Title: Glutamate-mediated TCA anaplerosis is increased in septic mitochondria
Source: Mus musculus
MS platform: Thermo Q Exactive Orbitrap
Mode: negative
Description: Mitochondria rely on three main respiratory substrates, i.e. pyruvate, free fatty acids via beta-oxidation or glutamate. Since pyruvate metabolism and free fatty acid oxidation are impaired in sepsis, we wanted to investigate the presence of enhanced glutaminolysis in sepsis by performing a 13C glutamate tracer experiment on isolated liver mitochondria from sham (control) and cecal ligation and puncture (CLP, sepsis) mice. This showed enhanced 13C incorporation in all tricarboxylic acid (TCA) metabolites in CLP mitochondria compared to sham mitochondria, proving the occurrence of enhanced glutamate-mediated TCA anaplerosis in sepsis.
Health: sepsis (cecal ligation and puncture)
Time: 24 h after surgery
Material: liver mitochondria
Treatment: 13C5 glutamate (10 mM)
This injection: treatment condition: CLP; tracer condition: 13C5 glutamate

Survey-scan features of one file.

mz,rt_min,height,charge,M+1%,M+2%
866.588,31.92,5.2e5,-,-,-
323.260,31.92,2.4e5,-,-,-
254.379,31.92,2.3e5,-,-,-
700.732,31.93,2.1e5,1,54,-
485.434,31.94,2.5e5,1,27,-
842.589,31.96,1.4e6,-,-,-
283.276,31.96,1.1e6,1,19,-
390.269,31.96,5.8e5,1,24,-
867.591,31.96,3.3e5,-,-,-
227.202,31.99,3.4e6,-,-,-
818.590,32.01,2.0e6,-,-,-
840.573,32.01,1.5e6,-,-,-
469.439,32.02,1.2e6,1,31,5
241.218,32.02,1.1e6,1,21,-
868.604,32.04,4.0e5,1,54,-
816.573,32.05,3.8e6,1,49,-
819.593,32.05,1.1e6,-,-,-
844.604,32.05,1.0e6,-,-,-
841.576,32.05,8.2e5,-,-,-
559.478,32.05,2.9e5,1,37,-
573.494,32.05,1.9e5,-,-,-
229.209,32.06,5.4e5,-,-,-
673.563,32.06,2.9e5,1,49,-
309.205,32.07,1.3e6,1,15,-
524.301,32.07,8.9e5,1,26,-
325.218,32.11,1.7e6,1,21,-
424.275,32.11,1.9e5,-,-,-
388.298,32.12,4.2e6,1,23,-
448.319,32.12,1.2e6,1,25,-
469.403,32.13,5.9e5,1,30,-
788.544,32.13,2.9e5,-,-,-
415.355,32.14,1.4e6,1,25,-
339.302,32.15,7.2e5,1,23,-
411.276,32.17,2.1e6,1,27,3
346.287,32.17,2.8e5,-,-,-
387.232,32.17,2.4e5,-,-,-
297.281,32.17,3.8e5,-,-,-
459.328,32.17,2.1e5,-,-,-
435.276,32.17,2.1e5,-,-,-
489.279,32.18,6.0e5,1,30,-
383.221,32.19,3.3e5,1,28,-
606.282,32.20,3.3e5,1,32,-
582.283,32.21,6.7e5,1,33,-
463.329,32.21,5.3e5,1,27,-
355.297,32.22,1.1e6,-,-,-
528.476,32.22,3.5e5,-,-,-
844.583,32.22,2.1e5,1,64,-
450.264,32.23,4.1e5,-,-,-
397.381,32.23,2.0e5,-,-,-
457.402,32.24,1.2e6,1,31,-
887.561,32.24,3.1e5,-,-,-
1025.554,32.24,2.6e5,1,55,-
381.206,32.24,2.2e5,1,24,-
443.387,32.24,2.0e5,-,-,-
723.578,32.25,3.0e5,1,43,-
1001.555,32.25,2.8e5,1,73,33
555.443,32.25,1.9e5,-,-,-
359.221,32.26,8.5e5,1,23,-
356.301,32.26,2.5e5,-,-,-
815.561,32.26,1.9e5,-,-,-
297.244,32.27,5.0e5,1,26,-
609.493,32.27,2.5e5,1,35,-
473.284,32.28,3.0e6,1,29,4
304.237,32.28,2.4e5,-,-,-
289.218,32.28,2.2e5,-,-,-
212.072,32.28,2.0e5,-,-,-
820.547,32.29,2.2e5,1,48,-
503.288,32.30,2.8e5,-,-,-
125.097,32.32,5.8e5,1,9,-
254.250,32.33,3.5e6,1,17,2
396.219,32.33,2.2e5,-,-,-
465.306,32.34,3.6e5,1,34,-
773.679,32.35,2.7e5,1,57,20
708.349,32.35,2.4e5,-,-,-
477.283,32.36,3.0e6,1,15,-
759.664,32.36,2.7e5,1,55,-
265.218,32.37,1.2e6,1,18,-
1043.600,32.37,5.8e5,1,61,-
873.747,32.37,5.6e5,1,58,17
1020.605,32.37,3.5e5,1,35,-
552.311,32.38,5.3e5,1,33,-
383.176,32.39,8.7e5,1,9,-
588.332,32.40,3.1e5,-,-,-
323.154,32.41,5.2e5,-,-,-
1019.601,32.42,6.1e5,-,-,-
255.234,32.42,4.9e6,-,-,-
528.311,32.42,8.5e5,1,29,-
500.261,32.42,2.1e5,-,-,-
604.354,32.43,9.8e5,1,16,-
995.602,32.43,2.3e5,-,-,-
684.349,32.44,2.4e5,-,-,-
612.332,32.44,2.3e5,1,45,-
489.279,32.45,1.9e5,1,39,-
387.276,32.46,3.6e6,1,23,3
363.231,32.46,1.9e5,-,-,-
504.311,32.48,2.4e6,1,28,-
580.354,32.48,2.3e6,1,16,-
578.323,32.48,2.4e5,1,28,-
661.353,32.48,2.2e5,-,-,-
299.260,32.50,1.3e6,1,15,-
411.276,32.51,4.0e5,1,23,-
367.359,32.51,3.4e5,-,-,-
581.480,32.55,5.0e5,1,51,-
586.497,32.55,3.1e5,-,-,-
335.221,32.56,2.2e6,1,19,-
507.443,32.56,1.6e6,1,36,7
772.548,32.56,1.5e6,1,47,11
599.509,32.56,6.7e5,1,45,-
796.547,32.56,5.7e5,1,61,-
112.052,32.56,4.5e5,-,-,-
481.333,32.56,3.3e5,1,34,-
529.425,32.56,3.1e5,1,35,-
267.245,32.56,2.1e5,-,-,-
254.215,32.56,2.0e5,-,-,-
699.578,32.57,1.2e6,1,48,-
820.547,32.57,4.8e5,1,55,-
554.303,32.57,2.9e5,-,-,-
585.493,32.58,8.1e5,-,-,-
469.403,32.58,2.4e5,1,34,-
504.303,32.59,2.2e5,-,-,-
307.226,32.60,2.0e5,-,-,-
253.226,32.62,6.5e5,-,-,-
564.332,32.64,6.3e5,1,30,-
651.605,32.65,2.4e5,-,-,-
457.402,32.66,1.1e6,1,29,-
814.558,32.66,3.4e5,-,-,-
578.371,32.66,2.0e5,-,-,-
413.376,32.67,2.2e5,-,-,-
660.350,32.68,6.3e5,-,-,-
863.562,32.69,2.2e5,-,-,-
530.467,32.71,2.2e5,-,-,-
295.265,32.72,7.0e5,1,22,-
241.218,32.73,3.3e6,1,17,-
355.297,32.74,6.0e5,-,-,-
406.309,32.76,7.2e5,1,12,-
446.359,32.76,3.6e5,-,-,-
332.272,32.76,2.7e5,-,-,-
529.464,32.77,5.2e5,-,-,-
346.287,32.77,3.6e5,-,-,-
867.514,32.78,2.5e5,1,57,-
845.586,32.79,1.9e5,-,-,-
405.305,32.80,3.4e6,-,-,-
605.465,32.81,2.5e5,1,36,-
387.276,32.84,2.1e6,1,22,-
369.277,32.84,6.4e5,1,25,-
462.335,32.84,5.6e5,1,28,-
402.314,32.85,1.6e6,1,24,-
792.574,32.88,2.6e5,-,-,-
775.597,32.88,2.1e5,-,-,-
301.218,32.89,4.9e5,-,-,-
491.240,32.89,2.4e5,1,27,-
328.227,32.90,3.3e5,-,-,-
283.244,32.91,1.9e6,1,19,-
659.508,32.91,1.5e6,1,40,-
846.562,32.91,1.5e6,1,53,15
677.455,32.91,9.3e5,1,48,14
325.276,32.91,3.1e5,-,-,-
72.833,32.91,3.0e5,-,-,-
81.810,32.91,3.0e5,-,-,-
870.561,32.91,2.9e5,1,59,-
412.212,32.91,2.4e5,-,-,-
409.237,32.92,3.1e6,1,26,4
773.592,32.92,1.3e6,1,55,-
673.523,32.92,9.4e5,1,45,11
363.210,32.92,7.3e5,1,33,29
894.561,32.92,2.8e5,1,70,-
743.138,32.92,2.4e5,-,-,-
327.218,32.93,2.3e5,1,26,-
283.239,32.94,2.4e5,-,-,-
487.413,32.96,5.3e5,1,32,-
845.607,32.98,5.8e5,1,29,-
357.281,33.00,4.0e5,1,32,-
242.221,33.01,2.4e6,1,8,-
893.151,33.01,2.5e5,-,-,-
820.596,33.02,3.1e5,-,-,-
526.461,33.02,2.4e5,1,40,-
588.468,33.02,2.0e5,-,-,-
762.584,33.03,8.5e5,-,-,-
297.281,33.03,7.5e5,-,-,-
323.221,33.03,3.4e5,1,25,-
800.579,33.03,2.7e5,-,-,-
585.330,33.03,1.9e5,-,-,-
526.295,33.06,1.1e6,1,31,-
819.516,33.06,4.0e5,1,52,-
346.287,33.07,3.4e5,-,-,-
697.439,33.07,2.3e5,-,-,-
507.382,33.07,2.2e5,-,-,-
838.557,33.08,4.2e5,-,-,-
311.296,33.09,1.5e6,1,22,-
864.572,33.09,3.1e5,-,-,-
336.328,33.09,2.3e5,-,-,-
473.402,33.09,1.9e5,-,-,-
789.611,33.11,2.7e5,-,-,-
761.580,33.12,1.9e6,-,-,-
843.592,33.12,7.2e5,-,-,-
415.250,33.12,4.1e5,1,36,-
844.582,33.12,2.8e5,-,-,-
763.586,33.12,2.2e5,-,-,-
303.223,33.13,1.2e6,-,-,-
309.223,33.13,6.1e5,1,21,-
